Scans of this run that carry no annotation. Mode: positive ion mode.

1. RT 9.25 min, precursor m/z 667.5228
| m/z | rel. int. |
|---|---|
| 666.0170 | 21 |
| 665.5140 | 32 |
| 665.0119 | 100 |
| 664.5084 | 94 |
| 664.2443 | 9 |
| 658.4800 | 9 |
| 657.0021 | 9 |
| 656.5059 | 12 |
| 655.9962 | 13 |
| 325.1945 | 7 |
| 269.7160 | 11 |
| 255.2287 | 7 |
| 233.1807 | 12 |
| 231.1981 | 7 |
| 173.1547 | 15 |
| 117.0934 | 9 |
| 115.1104 | 20 |
| 99.0461 | 9 |

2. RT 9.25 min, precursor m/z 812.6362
| m/z | rel. int. |
|---|---|
| 811.1190 | 38 |
| 810.8177 | 8 |
| 810.6204 | 49 |
| 810.4260 | 9 |
| 810.1177 | 100 |
| 809.6155 | 87 |
| 775.5404 | 7 |
| 427.2986 | 7 |
| 365.1387 | 33 |
| 347.2736 | 9 |
| 295.2621 | 9 |
| 283.2635 | 17 |
| 233.1738 | 13 |
| 175.1352 | 9 |
| 174.1513 | 7 |
| 173.1559 | 13 |
| 116.1180 | 7 |
| 115.1119 | 14 |

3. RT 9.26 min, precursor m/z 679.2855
| m/z | rel. int. |
|---|---|
| 677.6077 | 4 |
| 677.4855 | 4 |
| 677.4528 | 7 |
| 664.4433 | 5 |
| 663.4521 | 7 |
| 367.1327 | 5 |
| 366.1392 | 27 |
| 365.1364 | 100 |
| 355.0679 | 3 |
| 339.1100 | 5 |
| 338.1060 | 11 |
| 337.1050 | 47 |
| 327.7559 | 3 |
| 327.0798 | 4 |
| 283.2627 | 6 |
| 272.1997 | 3 |
| 241.2242 | 3 |
| 235.1579 | 4 |

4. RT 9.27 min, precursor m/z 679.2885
| m/z | rel. int. |
|---|---|
| 677.4501 | 3 |
| 676.6016 | 3 |
| 664.4481 | 4 |
| 663.4504 | 3 |
| 481.8770 | 3 |
| 439.1996 | 3 |
| 383.1356 | 3 |
| 366.1394 | 24 |
| 365.1354 | 100 |
| 363.2564 | 3 |
| 339.1136 | 4 |
| 338.1071 | 8 |
| 337.1052 | 51 |
| 301.7300 | 3 |
| 283.2618 | 6 |
| 274.1146 | 2 |
| 243.0989 | 4 |
| 233.1752 | 3 |

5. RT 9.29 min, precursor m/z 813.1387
| m/z | rel. int. |
|---|---|
| 811.6306 | 19 |
| 811.2817 | 8 |
| 811.1174 | 31 |
| 810.6171 | 80 |
| 810.1133 | 100 |
| 809.6871 | 9 |
| 809.6126 | 75 |
| 499.3529 | 8 |
| 488.3276 | 7 |
| 365.1353 | 27 |
| 360.1738 | 7 |
| 337.0997 | 7 |
| 311.2218 | 7 |
| 283.2606 | 7 |
| 231.1974 | 7 |
| 185.1378 | 7 |
| 173.1532 | 12 |
| 117.0894 | 11 |

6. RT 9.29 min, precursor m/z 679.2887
| m/z | rel. int. |
|---|---|
| 677.4586 | 7 |
| 676.6143 | 5 |
| 663.4479 | 2 |
| 439.2035 | 2 |
| 368.1477 | 3 |
| 367.1416 | 8 |
| 366.1395 | 28 |
| 365.1365 | 100 |
| 363.2480 | 2 |
| 338.1073 | 14 |
| 337.1054 | 37 |
| 336.8857 | 2 |
| 298.2796 | 3 |
| 284.2624 | 4 |
| 283.2646 | 9 |
| 233.1700 | 3 |
| 231.1921 | 4 |
| 176.1301 | 3 |

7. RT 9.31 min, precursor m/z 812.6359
| m/z | rel. int. |
|---|---|
| 811.1169 | 23 |
| 810.6184 | 50 |
| 810.1152 | 100 |
| 809.6130 | 76 |
| 809.1216 | 4 |
| 801.6092 | 4 |
| 499.3391 | 5 |
| 366.1396 | 6 |
| 365.1336 | 34 |
| 337.1055 | 4 |
| 298.7457 | 3 |
| 283.2658 | 6 |
| 231.1951 | 7 |
| 175.1314 | 3 |
| 174.1552 | 5 |
| 173.1530 | 12 |
| 117.0923 | 9 |
| 115.1112 | 7 |

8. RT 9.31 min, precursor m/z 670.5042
| m/z | rel. int. |
|---|---|
| 668.9907 | 9 |
| 668.4945 | 13 |
| 667.9901 | 49 |
| 667.4907 | 100 |
| 666.9876 | 85 |
| 659.4868 | 2 |
| 658.9758 | 6 |
| 658.4719 | 3 |
| 311.2224 | 3 |
| 301.2229 | 3 |
| 272.7044 | 2 |
| 272.1979 | 3 |
| 243.1793 | 3 |
| 231.1945 | 4 |
| 214.1533 | 3 |
| 174.1630 | 4 |
| 173.1532 | 8 |
| 115.1108 | 5 |

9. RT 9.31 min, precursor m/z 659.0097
| m/z | rel. int. |
|---|---|
| 657.5067 | 45 |
| 656.9995 | 33 |
| 656.4990 | 100 |
| 655.9982 | 38 |
| 647.4826 | 14 |
| 401.2291 | 17 |
| 388.2883 | 14 |
| 385.8109 | 14 |
| 330.7430 | 14 |
| 311.2963 | 25 |
| 309.2783 | 33 |
| 272.1991 | 21 |
| 269.7210 | 29 |
| 233.1783 | 16 |
| 231.1963 | 37 |
| 175.1308 | 15 |
| 173.1528 | 64 |
| 115.1111 | 22 |

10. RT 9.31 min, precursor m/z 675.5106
| m/z | rel. int. |
|---|---|
| 673.5982 | 3 |
| 673.4969 | 4 |
| 672.4820 | 6 |
| 666.9424 | 2 |
| 395.3921 | 2 |
| 367.2491 | 4 |
| 366.1354 | 9 |
| 365.1368 | 100 |
| 361.2367 | 4 |
| 338.1109 | 3 |
| 337.8251 | 3 |
| 337.1053 | 38 |
| 284.2687 | 3 |
| 283.2603 | 9 |
| 261.1476 | 4 |
| 255.2300 | 7 |
| 231.2099 | 4 |
| 173.1602 | 3 |

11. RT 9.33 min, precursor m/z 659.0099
| m/z | rel. int. |
|---|---|
| 657.5040 | 36 |
| 656.9967 | 72 |
| 656.5020 | 73 |
| 655.9952 | 100 |
| 655.5023 | 20 |
| 327.7616 | 26 |
| 309.2821 | 32 |
| 298.7387 | 21 |
| 289.2375 | 24 |
| 269.7205 | 38 |
| 243.1744 | 21 |
| 233.1762 | 53 |
| 231.1947 | 22 |
| 214.1554 | 15 |
| 175.1315 | 17 |
| 173.1548 | 73 |
| 117.0924 | 27 |
| 115.1124 | 37 |

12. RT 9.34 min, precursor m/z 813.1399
| m/z | rel. int. |
|---|---|
| 811.6260 | 12 |
| 811.1143 | 33 |
| 810.6176 | 89 |
| 810.1171 | 100 |
| 809.6185 | 92 |
| 429.2831 | 6 |
| 369.2617 | 4 |
| 366.1417 | 15 |
| 365.1358 | 48 |
| 337.1124 | 6 |
| 283.2665 | 6 |
| 233.1751 | 9 |
| 232.2024 | 7 |
| 231.1941 | 7 |
| 175.1432 | 4 |
| 173.1531 | 27 |
| 117.0904 | 9 |
| 115.1118 | 17 |

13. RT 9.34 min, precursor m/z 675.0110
| m/z | rel. int. |
|---|---|
| 673.4610 | 6 |
| 672.4971 | 8 |
| 671.4782 | 10 |
| 670.9713 | 7 |
| 395.3570 | 6 |
| 366.1360 | 6 |
| 365.1348 | 100 |
| 361.2089 | 4 |
| 338.1098 | 9 |
| 337.1037 | 57 |
| 325.3097 | 5 |
| 309.2763 | 5 |
| 283.2610 | 12 |
| 255.2308 | 13 |
| 243.0982 | 5 |
| 241.2118 | 7 |
| 162.0838 | 4 |
| 117.0929 | 4 |

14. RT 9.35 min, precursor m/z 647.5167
| m/z | rel. int. |
|---|---|
| 645.9684 | 8 |
| 645.5991 | 10 |
| 645.5492 | 9 |
| 645.5026 | 12 |
| 645.4672 | 18 |
| 338.1063 | 13 |
| 337.1053 | 100 |
| 335.1841 | 8 |
| 333.2040 | 10 |
| 309.2726 | 9 |
| 255.2325 | 7 |
| 233.1760 | 14 |
| 231.1928 | 11 |
| 173.1519 | 12 |
| 155.1085 | 9 |
| 141.1099 | 10 |
| 115.1112 | 13 |
| 105.0713 | 9 |

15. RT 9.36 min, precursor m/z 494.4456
| m/z | rel. int. |
|---|---|
| 492.3331 | 10 |
| 449.3790 | 15 |
| 297.2793 | 27 |
| 194.1256 | 17 |
| 193.1223 | 100 |
| 191.1036 | 10 |
| 176.1221 | 10 |
| 175.1123 | 35 |
| 163.0777 | 16 |
| 147.1138 | 16 |
| 134.1018 | 10 |
| 133.1010 | 25 |
| 119.0874 | 26 |
| 118.0758 | 11 |
| 107.9665 | 9 |
| 101.0587 | 11 |
| 99.0447 | 13 |
| 91.0566 | 10 |

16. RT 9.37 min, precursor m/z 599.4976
| m/z | rel. int. |
|---|---|
| 599.4957 | 7 |
| 597.4896 | 9 |
| 413.3634 | 7 |
| 412.3634 | 25 |
| 411.3613 | 100 |
| 393.3587 | 5 |
| 317.1709 | 6 |
| 296.1998 | 8 |
| 295.2648 | 8 |
| 295.1906 | 14 |
| 277.1780 | 13 |
| 266.8980 | 6 |
| 213.1125 | 6 |
| 195.0991 | 8 |
| 175.1472 | 6 |
| 139.1108 | 6 |
| 121.1015 | 7 |
| 109.1012 | 5 |

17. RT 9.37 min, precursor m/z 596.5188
| m/z | rel. int. |
|---|---|
| 594.5061 | 7 |
| 412.3628 | 15 |
| 411.3620 | 100 |
| 383.3521 | 6 |
| 337.0973 | 8 |
| 302.1586 | 6 |
| 296.1941 | 8 |
| 295.1885 | 42 |
| 277.1797 | 13 |
| 234.7830 | 6 |
| 196.1017 | 6 |
| 167.0879 | 6 |
| 153.0845 | 6 |
| 149.0960 | 6 |
| 141.1083 | 10 |
| 135.0798 | 7 |
| 125.0986 | 6 |
| 107.0482 | 10 |

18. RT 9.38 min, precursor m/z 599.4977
| m/z | rel. int. |
|---|---|
| 413.3655 | 7 |
| 412.3657 | 31 |
| 411.3618 | 100 |
| 365.1309 | 15 |
| 337.1002 | 7 |
| 332.7345 | 6 |
| 317.1797 | 6 |
| 298.2726 | 7 |
| 295.1923 | 12 |
| 277.1764 | 10 |
| 267.2345 | 13 |
| 259.1699 | 7 |
| 255.2246 | 10 |
| 235.1547 | 6 |
| 133.0998 | 8 |
| 114.0979 | 6 |
| 109.1056 | 6 |
| 99.1153 | 7 |

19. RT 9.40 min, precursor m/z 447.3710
| m/z | rel. int. |
|---|---|
| 365.1338 | 11 |
| 315.1908 | 3 |
| 308.1915 | 3 |
| 307.1933 | 4 |
| 304.1908 | 3 |
| 276.9001 | 3 |
| 263.1306 | 3 |
| 168.0361 | 4 |
| 167.0341 | 36 |
| 166.9877 | 3 |
| 150.0265 | 14 |
| 149.0603 | 3 |
| 149.0236 | 100 |
| 141.1626 | 10 |
| 122.0331 | 3 |
| 121.0283 | 12 |
| 107.9748 | 6 |
| 99.1174 | 3 |

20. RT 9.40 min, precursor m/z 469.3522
| m/z | rel. int. |
|---|---|
| 451.3628 | 59 |
| 422.3484 | 72 |
| 421.3517 | 62 |
| 365.1288 | 62 |
| 348.2007 | 59 |
| 337.1048 | 69 |
| 334.0635 | 69 |
| 330.1742 | 69 |
| 329.1727 | 41 |
| 309.1383 | 66 |
| 287.0929 | 69 |
| 271.3273 | 59 |
| 227.1268 | 66 |
| 175.0151 | 100 |
| 115.1133 | 59 |
| 113.0619 | 72 |
| 107.0862 | 66 |

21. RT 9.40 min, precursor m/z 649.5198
| m/z | rel. int. |
|---|---|
| 647.4887 | 6 |
| 647.4562 | 7 |
| 646.9511 | 6 |
| 646.4763 | 9 |
| 645.4810 | 6 |
| 373.2901 | 6 |
| 365.1422 | 5 |
| 338.1063 | 19 |
| 337.2800 | 6 |
| 337.2362 | 5 |
| 337.1048 | 100 |
| 309.2769 | 5 |
| 291.2141 | 11 |
| 283.2620 | 6 |
| 199.1658 | 6 |
| 175.1348 | 7 |
| 173.1528 | 10 |
| 141.1074 | 5 |

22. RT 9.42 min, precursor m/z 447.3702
| m/z | rel. int. |
|---|---|
| 445.2517 | 2 |
| 433.2035 | 3 |
| 405.3535 | 2 |
| 365.1425 | 6 |
| 360.1474 | 2 |
| 307.1915 | 4 |
| 281.1978 | 2 |
| 195.1264 | 2 |
| 192.9495 | 3 |
| 168.0361 | 5 |
| 167.0340 | 31 |
| 151.0256 | 3 |
| 150.0263 | 13 |
| 149.0238 | 100 |
| 145.0647 | 2 |
| 141.1640 | 4 |
| 121.0279 | 6 |
| 107.9687 | 2 |

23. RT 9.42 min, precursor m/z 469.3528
| m/z | rel. int. |
|---|---|
| 450.0078 | 38 |
| 449.3922 | 39 |
| 421.3777 | 33 |
| 345.3017 | 33 |
| 329.1671 | 100 |
| 293.1546 | 31 |
| 280.2251 | 31 |
| 268.2640 | 34 |
| 239.1474 | 57 |
| 233.0741 | 31 |
| 216.9304 | 33 |
| 207.1083 | 36 |
| 167.9216 | 33 |
| 145.1054 | 36 |
| 141.1664 | 31 |
| 127.1446 | 36 |
| 126.0507 | 36 |
| 101.9380 | 33 |

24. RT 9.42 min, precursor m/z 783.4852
| m/z | rel. int. |
|---|---|
| 781.6688 | 9 |
| 781.6068 | 10 |
| 780.6450 | 10 |
| 718.4291 | 7 |
| 631.4447 | 8 |
| 472.2933 | 10 |
| 469.3234 | 7 |
| 345.9892 | 7 |
| 344.2237 | 7 |
| 338.1089 | 24 |
| 337.1044 | 100 |
| 309.2781 | 7 |
| 261.2280 | 7 |
| 224.1641 | 8 |
| 213.1896 | 7 |
| 201.9731 | 7 |
| 193.1457 | 7 |
| 141.1168 | 8 |

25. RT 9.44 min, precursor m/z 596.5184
| m/z | rel. int. |
|---|---|
| 296.1953 | 31 |
| 295.1913 | 100 |
| 283.2753 | 12 |
| 281.2477 | 20 |
| 279.1870 | 13 |
| 277.1765 | 44 |
| 267.1904 | 11 |
| 263.2370 | 12 |
| 259.1690 | 15 |
| 213.1126 | 32 |
| 195.0987 | 25 |
| 184.0983 | 16 |
| 183.1010 | 40 |
| 149.1205 | 10 |
| 133.1030 | 13 |
| 129.0550 | 11 |
| 125.0580 | 10 |
| 120.0936 | 10 |

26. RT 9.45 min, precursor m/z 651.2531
| m/z | rel. int. |
|---|---|
| 649.4691 | 9 |
| 637.5161 | 7 |
| 463.3572 | 6 |
| 380.2424 | 8 |
| 365.1462 | 7 |
| 361.2376 | 9 |
| 353.2121 | 6 |
| 339.1117 | 6 |
| 338.1067 | 30 |
| 337.1048 | 100 |
| 295.1955 | 8 |
| 265.2505 | 8 |
| 253.1802 | 6 |
| 214.1486 | 7 |
| 183.1004 | 7 |
| 165.1072 | 7 |
| 153.0919 | 7 |
| 141.1151 | 7 |

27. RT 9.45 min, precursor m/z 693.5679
| m/z | rel. int. |
|---|---|
| 690.5564 | 54 |
| 689.7944 | 29 |
| 686.5056 | 46 |
| 685.6376 | 32 |
| 685.5141 | 63 |
| 685.0161 | 100 |
| 676.4655 | 37 |
| 429.2822 | 29 |
| 381.1049 | 36 |
| 353.0742 | 50 |
| 328.2647 | 30 |
| 309.2776 | 45 |
| 284.2702 | 29 |
| 233.1801 | 30 |
| 173.1537 | 56 |
| 117.0905 | 40 |
| 115.1137 | 63 |
| 115.0743 | 49 |

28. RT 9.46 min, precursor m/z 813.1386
| m/z | rel. int. |
|---|---|
| 811.6236 | 13 |
| 811.1201 | 33 |
| 810.6176 | 79 |
| 810.1145 | 100 |
| 809.6155 | 55 |
| 801.5900 | 7 |
| 675.4519 | 4 |
| 365.1359 | 5 |
| 347.2810 | 5 |
| 298.7367 | 4 |
| 284.2677 | 6 |
| 283.2621 | 5 |
| 231.1934 | 7 |
| 185.1307 | 5 |
| 175.1348 | 10 |
| 173.1546 | 31 |
| 117.0915 | 7 |
| 115.1122 | 11 |

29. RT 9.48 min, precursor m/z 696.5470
| m/z | rel. int. |
|---|---|
| 695.0375 | 20 |
| 694.5331 | 57 |
| 694.0340 | 76 |
| 693.9131 | 6 |
| 693.5306 | 100 |
| 687.9893 | 5 |
| 686.5144 | 7 |
| 686.0220 | 8 |
| 685.5255 | 6 |
| 685.0175 | 16 |
| 621.4214 | 5 |
| 233.1778 | 5 |
| 232.2015 | 6 |
| 231.1963 | 6 |
| 175.1341 | 7 |
| 173.1541 | 17 |
| 117.0918 | 12 |
| 115.1089 | 8 |

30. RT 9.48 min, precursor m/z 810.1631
| m/z | rel. int. |
|---|---|
| 801.0950 | 19 |
| 485.3403 | 13 |
| 405.3232 | 14 |
| 365.1331 | 22 |
| 311.2225 | 15 |
| 289.2400 | 17 |
| 284.2696 | 13 |
| 283.2616 | 50 |
| 233.1752 | 26 |
| 231.1951 | 26 |
| 175.1311 | 28 |
| 174.1575 | 19 |
| 173.1532 | 100 |
| 159.1399 | 12 |
| 117.0907 | 30 |
| 116.1152 | 13 |
| 115.1123 | 64 |
| 97.0636 | 13 |

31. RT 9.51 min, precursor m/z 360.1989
| m/z | rel. int. |
|---|---|
| 357.2891 | 1 |
| 357.1952 | 1 |
| 325.1945 | 1 |
| 271.1928 | 1 |
| 259.1625 | 1 |
| 165.0785 | 2 |
| 164.0786 | 15 |
| 163.0759 | 100 |
| 163.0291 | 2 |
| 163.0037 | 2 |
| 109.1036 | 1 |
| 107.9685 | 1 |
| 106.0348 | 3 |
| 105.0711 | 1 |
| 105.0337 | 29 |

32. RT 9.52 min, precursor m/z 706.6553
| m/z | rel. int. |
|---|---|
| 705.0622 | 3 |
| 704.6215 | 3 |
| 704.4814 | 3 |
| 703.9733 | 3 |
| 379.2509 | 3 |
| 367.1425 | 4 |
| 366.1396 | 23 |
| 365.1361 | 100 |
| 361.2394 | 3 |
| 313.2522 | 2 |
| 309.2737 | 8 |
| 295.2621 | 4 |
| 284.2643 | 3 |
| 283.2628 | 7 |
| 255.2333 | 3 |
| 249.2505 | 2 |
| 117.0884 | 2 |
| 93.0742 | 3 |

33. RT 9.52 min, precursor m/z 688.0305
| m/z | rel. int. |
|---|---|
| 686.4994 | 14 |
| 686.0146 | 24 |
| 685.5166 | 53 |
| 685.0136 | 100 |
| 385.7966 | 15 |
| 347.2869 | 15 |
| 299.2452 | 14 |
| 298.7326 | 19 |
| 272.2088 | 15 |
| 269.7213 | 28 |
| 241.2006 | 18 |
| 231.1958 | 31 |
| 214.1581 | 21 |
| 175.1339 | 20 |
| 173.1541 | 31 |
| 117.0895 | 40 |
| 116.1115 | 14 |
| 115.1127 | 16 |

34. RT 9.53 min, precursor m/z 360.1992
| m/z | rel. int. |
|---|---|
| 358.2142 | 1 |
| 253.9272 | 1 |
| 205.9282 | 1 |
| 198.9890 | 1 |
| 165.0752 | 1 |
| 164.0795 | 13 |
| 163.0758 | 100 |
| 162.9834 | 1 |
| 162.0430 | 1 |
| 123.0441 | 1 |
| 107.9692 | 2 |
| 106.0396 | 1 |
| 105.0336 | 29 |

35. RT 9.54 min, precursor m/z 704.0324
| m/z | rel. int. |
|---|---|
| 702.5201 | 3 |
| 701.5197 | 3 |
| 700.8556 | 3 |
| 700.4933 | 2 |
| 699.9819 | 4 |
| 379.2909 | 2 |
| 366.1392 | 15 |
| 365.1359 | 100 |
| 343.1517 | 2 |
| 311.2956 | 2 |
| 310.2854 | 2 |
| 309.2783 | 8 |
| 283.2656 | 6 |
| 244.1013 | 2 |
| 227.1987 | 3 |
| 174.1566 | 2 |
| 117.0927 | 5 |
| 115.1104 | 3 |

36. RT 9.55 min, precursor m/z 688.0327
| m/z | rel. int. |
|---|---|
| 686.5181 | 23 |
| 686.0168 | 53 |
| 685.5170 | 70 |
| 685.0176 | 100 |
| 443.8414 | 15 |
| 356.7737 | 14 |
| 347.2745 | 14 |
| 309.2793 | 15 |
| 291.2185 | 13 |
| 272.1966 | 15 |
| 270.2231 | 26 |
| 269.7183 | 22 |
| 233.1719 | 21 |
| 231.1940 | 35 |
| 175.1304 | 20 |
| 173.1531 | 59 |
| 117.0902 | 38 |
| 115.1111 | 33 |

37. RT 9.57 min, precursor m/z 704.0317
| m/z | rel. int. |
|---|---|
| 702.5166 | 4 |
| 702.1880 | 3 |
| 701.5095 | 2 |
| 701.0105 | 3 |
| 700.8627 | 2 |
| 700.5424 | 2 |
| 700.4858 | 4 |
| 699.9896 | 3 |
| 699.4953 | 2 |
| 366.1380 | 13 |
| 365.1355 | 100 |
| 361.1894 | 2 |
| 310.2816 | 2 |
| 309.2785 | 7 |
| 283.2575 | 2 |
| 281.2441 | 2 |
| 173.1529 | 3 |
| 115.1102 | 2 |

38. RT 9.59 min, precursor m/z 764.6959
| m/z | rel. int. |
|---|---|
| 762.6634 | 12 |
| 762.2539 | 10 |
| 761.6079 | 10 |
| 761.5503 | 10 |
| 534.8872 | 10 |
| 359.2122 | 9 |
| 352.2226 | 11 |
| 335.2163 | 10 |
| 327.7559 | 10 |
| 309.2893 | 16 |
| 295.2143 | 10 |
| 284.2664 | 41 |
| 283.2630 | 100 |
| 283.0176 | 12 |
| 269.7150 | 16 |
| 215.1631 | 9 |
| 115.1107 | 10 |
| 115.0748 | 13 |

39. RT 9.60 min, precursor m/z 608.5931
| m/z | rel. int. |
|---|---|
| 606.4653 | 17 |
| 592.5558 | 15 |
| 591.5489 | 59 |
| 590.5494 | 100 |
| 573.5412 | 20 |
| 572.5403 | 45 |
| 389.2740 | 15 |
| 295.1860 | 20 |
| 283.2720 | 14 |
| 280.2628 | 16 |
| 267.1579 | 15 |
| 263.2580 | 14 |
| 262.2512 | 38 |
| 250.2561 | 17 |
| 247.1895 | 16 |
| 201.1601 | 15 |
| 185.1303 | 18 |
| 173.1529 | 14 |

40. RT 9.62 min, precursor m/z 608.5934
| m/z | rel. int. |
|---|---|
| 606.5179 | 8 |
| 592.5590 | 12 |
| 591.5517 | 36 |
| 590.5503 | 100 |
| 573.5419 | 24 |
| 572.5401 | 38 |
| 357.2593 | 8 |
| 347.9076 | 8 |
| 295.1903 | 13 |
| 291.2107 | 10 |
| 262.2535 | 41 |
| 250.2489 | 11 |
| 214.1511 | 8 |
| 186.1223 | 12 |
| 185.1338 | 19 |
| 173.1505 | 16 |
| 133.0999 | 8 |
| 122.1021 | 8 |

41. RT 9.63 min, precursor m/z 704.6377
| m/z | rel. int. |
|---|---|
| 702.6253 | 10 |
| 702.5706 | 4 |
| 702.5215 | 5 |
| 701.4914 | 5 |
| 696.4784 | 4 |
| 687.5692 | 4 |
| 405.3313 | 5 |
| 367.1409 | 6 |
| 366.1382 | 28 |
| 365.1371 | 100 |
| 343.1635 | 4 |
| 309.7083 | 5 |
| 309.2752 | 9 |
| 292.2227 | 6 |
| 251.1625 | 4 |
| 243.1736 | 4 |
| 233.1727 | 4 |
| 183.1300 | 4 |

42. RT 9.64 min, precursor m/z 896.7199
| m/z | rel. int. |
|---|---|
| 706.4827 | 28 |
| 597.8985 | 31 |
| 561.4037 | 32 |
| 505.3308 | 28 |
| 365.1355 | 28 |
| 349.2546 | 28 |
| 298.7397 | 32 |
| 281.2627 | 31 |
| 264.1795 | 33 |
| 255.1579 | 32 |
| 233.1737 | 67 |
| 231.1881 | 62 |
| 214.1543 | 38 |
| 174.1601 | 42 |
| 173.1521 | 100 |
| 118.0995 | 31 |
| 117.0900 | 52 |
| 115.1116 | 83 |

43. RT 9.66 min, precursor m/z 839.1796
| m/z | rel. int. |
|---|---|
| 837.6181 | 100 |
| 837.1481 | 32 |
| 836.7076 | 45 |
| 836.2214 | 50 |
| 835.6958 | 60 |
| 835.5681 | 35 |
| 310.2776 | 56 |
| 309.2734 | 33 |
| 298.2726 | 29 |
| 290.2477 | 29 |
| 246.1588 | 35 |
| 227.2032 | 45 |
| 173.1527 | 38 |
| 157.1179 | 30 |
| 129.9894 | 28 |
| 117.0905 | 44 |
| 115.1110 | 28 |
| 99.0757 | 30 |

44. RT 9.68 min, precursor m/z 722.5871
| m/z | rel. int. |
|---|---|
| 721.0298 | 41 |
| 720.6399 | 100 |
| 720.5535 | 30 |
| 720.2125 | 32 |
| 720.0430 | 35 |
| 719.6253 | 34 |
| 714.5479 | 36 |
| 714.0413 | 32 |
| 651.7192 | 22 |
| 381.1088 | 77 |
| 379.1363 | 26 |
| 365.1350 | 28 |
| 307.2709 | 40 |
| 283.2625 | 91 |
| 262.2123 | 23 |
| 175.1312 | 22 |
| 173.1527 | 45 |
| 117.0913 | 29 |

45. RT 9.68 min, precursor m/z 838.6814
| m/z | rel. int. |
|---|---|
| 836.6857 | 70 |
| 836.6237 | 53 |
| 835.6960 | 56 |
| 834.6799 | 42 |
| 561.3856 | 30 |
| 503.3930 | 30 |
| 387.3057 | 37 |
| 373.8627 | 33 |
| 311.2864 | 35 |
| 310.2820 | 43 |
| 309.2809 | 58 |
| 261.2259 | 30 |
| 185.1345 | 30 |
| 175.1307 | 42 |
| 174.1599 | 100 |
| 173.1166 | 39 |
| 117.0874 | 46 |
| 115.0770 | 56 |

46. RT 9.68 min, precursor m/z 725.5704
| m/z | rel. int. |
|---|---|
| 723.5580 | 56 |
| 723.3235 | 13 |
| 723.0495 | 100 |
| 722.5498 | 85 |
| 722.3314 | 26 |
| 715.0500 | 10 |
| 714.5470 | 11 |
| 569.4035 | 10 |
| 382.1236 | 11 |
| 381.1081 | 12 |
| 373.1595 | 9 |
| 337.1072 | 10 |
| 298.7414 | 17 |
| 233.1725 | 15 |
| 215.1411 | 12 |
| 173.1554 | 11 |
| 157.1180 | 11 |
| 88.9023 | 12 |

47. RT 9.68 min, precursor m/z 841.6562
| m/z | rel. int. |
|---|---|
| 840.1338 | 25 |
| 840.0178 | 11 |
| 839.7287 | 17 |
| 839.6376 | 68 |
| 839.1364 | 100 |
| 838.6359 | 82 |
| 830.1400 | 14 |
| 405.3256 | 11 |
| 365.1343 | 17 |
| 289.2361 | 11 |
| 269.7412 | 15 |
| 269.1538 | 11 |
| 233.1740 | 11 |
| 173.1528 | 26 |
| 172.8604 | 11 |
| 117.0937 | 17 |
| 115.1101 | 16 |
| 108.0863 | 11 |

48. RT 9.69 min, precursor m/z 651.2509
| m/z | rel. int. |
|---|---|
| 649.5688 | 3 |
| 649.4805 | 7 |
| 648.5764 | 3 |
| 377.2326 | 2 |
| 369.2675 | 2 |
| 365.1402 | 5 |
| 339.1112 | 6 |
| 338.1098 | 22 |
| 337.1052 | 100 |
| 324.2560 | 2 |
| 309.2799 | 9 |
| 307.2672 | 2 |
| 282.2490 | 3 |
| 281.2490 | 7 |
| 277.2145 | 2 |
| 265.2506 | 2 |
| 256.2336 | 3 |
| 255.2333 | 5 |

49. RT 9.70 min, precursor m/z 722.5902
| m/z | rel. int. |
|---|---|
| 720.8802 | 21 |
| 720.6336 | 47 |
| 719.8792 | 21 |
| 719.5359 | 23 |
| 719.4863 | 21 |
| 717.8165 | 23 |
| 715.5281 | 21 |
| 714.0517 | 83 |
| 399.1728 | 22 |
| 382.1096 | 30 |
| 381.1095 | 36 |
| 307.2586 | 20 |
| 283.2637 | 100 |
| 175.1347 | 33 |
| 173.1536 | 67 |
| 141.1665 | 19 |
| 117.0906 | 33 |
| 115.1138 | 40 |

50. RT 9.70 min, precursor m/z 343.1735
| m/z | rel. int. |
|---|---|
| 341.4069 | 2 |
| 341.2663 | 3 |
| 341.2314 | 3 |
| 328.2242 | 4 |
| 327.1300 | 3 |
| 257.9287 | 4 |
| 241.2397 | 3 |
| 231.1446 | 3 |
| 189.0451 | 3 |
| 165.0844 | 3 |
| 164.0802 | 14 |
| 163.0766 | 100 |
| 155.9737 | 4 |
| 113.9791 | 3 |
| 106.0348 | 7 |
| 105.0337 | 18 |
| 91.0541 | 3 |

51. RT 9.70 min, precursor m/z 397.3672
| m/z | rel. int. |
|---|---|
| 395.2928 | 51 |
| 381.2996 | 56 |
| 378.3199 | 59 |
| 369.1950 | 56 |
| 363.2519 | 59 |
| 345.2094 | 56 |
| 338.1130 | 64 |
| 337.1050 | 77 |
| 329.2155 | 54 |
| 329.1289 | 51 |
| 327.2056 | 67 |
| 190.9031 | 100 |
| 175.9560 | 54 |
| 159.1131 | 54 |
| 157.0992 | 64 |
| 145.1031 | 72 |
| 133.0861 | 79 |
| 107.9644 | 56 |

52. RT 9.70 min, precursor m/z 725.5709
| m/z | rel. int. |
|---|---|
| 724.0536 | 20 |
| 723.5547 | 54 |
| 723.2147 | 5 |
| 723.0546 | 100 |
| 722.5508 | 92 |
| 722.3313 | 7 |
| 715.0405 | 5 |
| 714.5393 | 8 |
| 641.4384 | 5 |
| 561.4092 | 5 |
| 381.1088 | 9 |
| 337.0994 | 7 |
| 283.2730 | 5 |
| 251.1931 | 5 |
| 233.1751 | 9 |
| 231.1952 | 7 |
| 173.1532 | 15 |
| 117.0938 | 9 |

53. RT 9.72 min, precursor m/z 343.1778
| m/z | rel. int. |
|---|---|
| 341.2707 | 11 |
| 340.3906 | 8 |
| 320.9098 | 8 |
| 309.2010 | 6 |
| 283.1715 | 6 |
| 233.0345 | 6 |
| 209.1504 | 6 |
| 195.1374 | 6 |
| 164.0790 | 11 |
| 163.0746 | 100 |
| 105.0335 | 66 |

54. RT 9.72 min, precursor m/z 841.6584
| m/z | rel. int. |
|---|---|
| 840.1369 | 17 |
| 839.6411 | 93 |
| 839.1391 | 100 |
| 838.6348 | 99 |
| 837.6324 | 10 |
| 798.2277 | 6 |
| 662.6105 | 7 |
| 562.4032 | 8 |
| 427.3231 | 6 |
| 421.1804 | 6 |
| 369.2703 | 8 |
| 231.1964 | 15 |
| 214.1485 | 6 |
| 207.1282 | 6 |
| 175.1340 | 11 |
| 173.1536 | 35 |
| 117.0916 | 8 |
| 115.1102 | 9 |

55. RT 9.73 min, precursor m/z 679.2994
| m/z | rel. int. |
|---|---|
| 677.6016 | 4 |
| 676.6098 | 5 |
| 383.1353 | 3 |
| 379.2555 | 5 |
| 366.1390 | 30 |
| 365.8862 | 3 |
| 365.1361 | 100 |
| 338.1077 | 9 |
| 337.1036 | 63 |
| 298.7364 | 6 |
| 283.2628 | 5 |
| 277.9133 | 3 |
| 230.1269 | 3 |
| 209.1131 | 3 |
| 185.1344 | 3 |
| 183.1164 | 3 |
| 158.9625 | 3 |
| 109.0953 | 3 |

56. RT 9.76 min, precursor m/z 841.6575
| m/z | rel. int. |
|---|---|
| 840.1321 | 35 |
| 839.6369 | 63 |
| 839.1360 | 71 |
| 838.6338 | 100 |
| 837.6353 | 6 |
| 830.1282 | 5 |
| 717.5232 | 6 |
| 463.3553 | 6 |
| 329.2297 | 5 |
| 289.2382 | 6 |
| 272.1924 | 4 |
| 233.1767 | 7 |
| 231.1972 | 9 |
| 227.2032 | 8 |
| 174.1564 | 11 |
| 173.1532 | 26 |
| 117.0909 | 9 |
| 115.1121 | 11 |

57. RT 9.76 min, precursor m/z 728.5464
| m/z | rel. int. |
|---|---|
| 727.0361 | 8 |
| 726.5978 | 5 |
| 726.5308 | 21 |
| 726.0307 | 50 |
| 725.5309 | 100 |
| 725.0293 | 60 |
| 724.4909 | 2 |
| 545.3575 | 2 |
| 427.3027 | 2 |
| 369.2739 | 3 |
| 311.2238 | 2 |
| 289.2417 | 4 |
| 255.1549 | 2 |
| 243.1750 | 3 |
| 174.1579 | 2 |
| 173.1527 | 10 |
| 117.0886 | 2 |
| 115.1133 | 2 |

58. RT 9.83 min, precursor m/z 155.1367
| m/z | rel. int. |
|---|---|
| 139.1069 | 33 |
| 128.0788 | 42 |
| 126.1054 | 42 |
| 112.0874 | 100 |
| 111.0728 | 40 |
| 98.9709 | 33 |

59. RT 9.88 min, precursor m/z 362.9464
| m/z | rel. int. |
|---|---|
| 349.2923 | 7 |
| 347.3156 | 7 |
| 344.1633 | 12 |
| 343.1506 | 12 |
| 226.9516 | 35 |
| 222.1268 | 10 |
| 203.1248 | 7 |
| 180.0917 | 7 |
| 165.0773 | 8 |
| 164.0790 | 30 |
| 163.0753 | 100 |
| 158.9626 | 9 |
| 106.0350 | 9 |
| 105.0342 | 29 |

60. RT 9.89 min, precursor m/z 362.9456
| m/z | rel. int. |
|---|---|
| 361.3824 | 10 |
| 343.1583 | 12 |
| 324.1486 | 8 |
| 316.2471 | 10 |
| 292.8654 | 9 |
| 243.9456 | 7 |
| 243.1008 | 6 |
| 226.9508 | 42 |
| 185.9280 | 10 |
| 164.0775 | 39 |
| 163.0754 | 100 |
| 158.9635 | 9 |
| 106.0379 | 18 |
| 105.0344 | 26 |
| 90.9782 | 10 |

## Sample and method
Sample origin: Homo sapiens
Mass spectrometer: maXis
Material: skin swab
Data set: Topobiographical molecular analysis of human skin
